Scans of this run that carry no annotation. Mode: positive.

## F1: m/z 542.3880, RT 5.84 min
very strong | 290.173,416.309,505.293
strong | 260.148,278.159,414.291,482.387,526.345,526.390,526.456
medium | 417.321,500.294,503.272,509.305,511.310,524.335,525.314,527.332

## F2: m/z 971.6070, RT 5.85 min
very strong | 575.302,803.438,969.537
strong | 371.168,767.417,768.421,802.425,804.443,911.528
medium | 573.299,574.291,576.307,856.446,910.512,912.535

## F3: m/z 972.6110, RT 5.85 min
very strong | 575.304,803.440
strong | 767.415,970.541
medium | 371.165,575.270,576.306,587.364,599.303,743.431,804.444,805.448,911.525,912.533

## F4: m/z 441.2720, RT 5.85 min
very strong | 315.232
strong | 221.115,281.155,363.269,395.293,397.309,399.362,405.282,413.309,423.283,425.304
medium | 316.234,396.297,400.366,407.296,415.315,424.292,426.315

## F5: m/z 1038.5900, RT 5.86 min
very strong | 377.320,516.110
strong | 208.060,331.079,375.298,395.329,498.101,499.090,517.114,576.153,594.166,612.170
medium | 231.064,248.085,249.079,266.100,378.322,413.090

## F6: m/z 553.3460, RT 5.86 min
very strong | 535.353
strong | 536.357
medium | 507.358,537.359
weak | 180.103,440.240

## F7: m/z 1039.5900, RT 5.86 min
very strong | 375.299,377.318,395.332,612.169,648.168
strong | 208.061,231.066,331.076,413.092,441.083,498.103,499.081,516.118,566.169,577.157,594.159,1039.603
medium | 378.324

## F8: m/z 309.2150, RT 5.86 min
very strong | 309.219
strong | 173.130,213.164,239.183,267.001,268.981
medium | 93.070,105.070,121.104,159.116,199.148,201.133,209.130,227.180,267.207,270.964,277.221,293.225

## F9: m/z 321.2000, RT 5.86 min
very strong | 280.263
strong | 277.194,281.053
medium | 179.140,183.112,223.154,235.145,245.225,263.240,265.179,275.170,275.186,278.205,279.097,281.264,303.173,303.234,305.190

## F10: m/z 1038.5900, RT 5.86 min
very strong | 576.150
strong | 377.320,516.114,594.166,612.166
medium | 135.045,251.173,375.305,377.072,394.319,423.072,453.085,566.164,577.158,952.458,1019.629,1020.635,1021.634

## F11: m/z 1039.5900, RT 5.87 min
very strong | 648.168
medium | 231.062,375.307,377.327,395.338,413.087,423.071,453.077,499.098,516.112,520.088,550.177,576.154,584.177,592.125,594.167,612.166,940.469

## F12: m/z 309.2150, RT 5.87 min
very strong | 145.100,183.118,199.148,253.194,268.975,277.218
strong | 119.086,161.134,171.112,197.128,207.123,213.160,225.120,227.184,242.102,266.995,291.208,294.186

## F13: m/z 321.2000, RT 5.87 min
very strong | 280.264
medium | 221.134,245.223,263.236,265.164,277.195,279.093,279.138,281.051,281.265,303.218,305.206
weak | 265.186

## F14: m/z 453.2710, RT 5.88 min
very strong | 391.295,393.277,435.290,437.316

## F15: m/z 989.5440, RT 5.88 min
very strong | 594.160
strong | 180.066,595.165
medium | 154.087,222.076,268.181,288.123,305.126,327.087,369.094,375.304,377.318,394.322,395.327,415.099,548.154,576.149,577.150

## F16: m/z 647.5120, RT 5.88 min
very strong | 647.513
medium | 272.166
weak | 273.169,279.236,328.137,328.161,337.274,353.234,435.213,604.352,607.289,608.354,616.143,618.522,629.323,629.369,631.405,632.378

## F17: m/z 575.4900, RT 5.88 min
very strong | 298.140,299.149,408.217,535.297
strong | 81.071,135.042,256.094,300.158,313.274,395.072,409.224,410.231,475.288,477.313,535.318,536.304,537.313,560.349

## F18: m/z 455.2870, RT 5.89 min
very strong | 415.298,437.310
strong | 392.300,394.279,416.299,423.288,425.305,439.289,439.321
medium | 436.285

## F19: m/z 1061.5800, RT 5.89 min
very strong | 666.180
strong | 552.112,667.183
medium | 520.086,553.115,648.169,668.184

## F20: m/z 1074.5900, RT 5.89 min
very strong | 680.194
strong | 681.200,682.156
medium | 566.134,568.079,648.171,649.177,662.180,1074.588
weak | 678.195,682.210

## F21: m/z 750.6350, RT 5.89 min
very strong | 488.393
strong | 489.403,498.376
medium | 236.149,368.352,470.352,470.381,480.362,481.362,486.354,499.385,542.329,619.370,619.401,620.395,710.373,711.366,717.459

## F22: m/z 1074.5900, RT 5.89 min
very strong | 680.195
strong | 648.172,681.200,682.155
medium | 566.128,568.086,649.168,662.188,682.206,1074.599
weak | 652.153

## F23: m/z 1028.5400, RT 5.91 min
very strong | 520.086,634.154
strong | 635.157
medium | 521.089,616.143,617.147,636.160

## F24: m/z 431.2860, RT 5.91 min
very strong | 413.305
strong | 247.181,395.294,414.307
medium | 131.087,135.118,253.159,271.171,289.176,307.189,327.270,369.312,371.296,377.281,389.102,391.322,392.304,396.293

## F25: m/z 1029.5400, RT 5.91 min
very strong | 520.086,634.154
strong | 616.144,635.157
medium | 521.089,617.146,636.159
weak | 522.092

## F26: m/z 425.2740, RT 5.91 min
very strong | 407.294,409.312
strong | 379.300,385.235,408.298
medium | 265.162,283.171,299.162,301.181,341.016,365.284,366.300,377.288,381.315,386.197,389.288,391.299,410.310

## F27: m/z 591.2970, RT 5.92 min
very strong | 591.305
medium | 298.141,299.147,408.213,523.239,559.280,560.283,561.290,573.291
weak | 284.127,285.129,297.136,300.155,394.198,409.217,411.223,574.298,575.308

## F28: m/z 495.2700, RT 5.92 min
very strong | 453.300,477.294,478.299,480.367
strong | 236.151,453.347,463.274,479.309

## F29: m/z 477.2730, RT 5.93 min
very strong | 371.220
strong | 372.223
medium | 353.210,435.350,437.294
weak | 435.285,460.292

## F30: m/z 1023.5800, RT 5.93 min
very strong | 576.150,594.160
strong | 375.304,377.320,394.323,395.330,548.154,566.165,577.153,595.161
medium | 268.182,376.309,395.077,423.070,453.079,530.142,558.138,952.464

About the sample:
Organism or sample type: Lecanicillium psalliotae
Mass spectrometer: Xevo TQ MS
Sample: medium: brown rice; strain: H35
Project: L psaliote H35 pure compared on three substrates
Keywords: Hyperparasite fungi
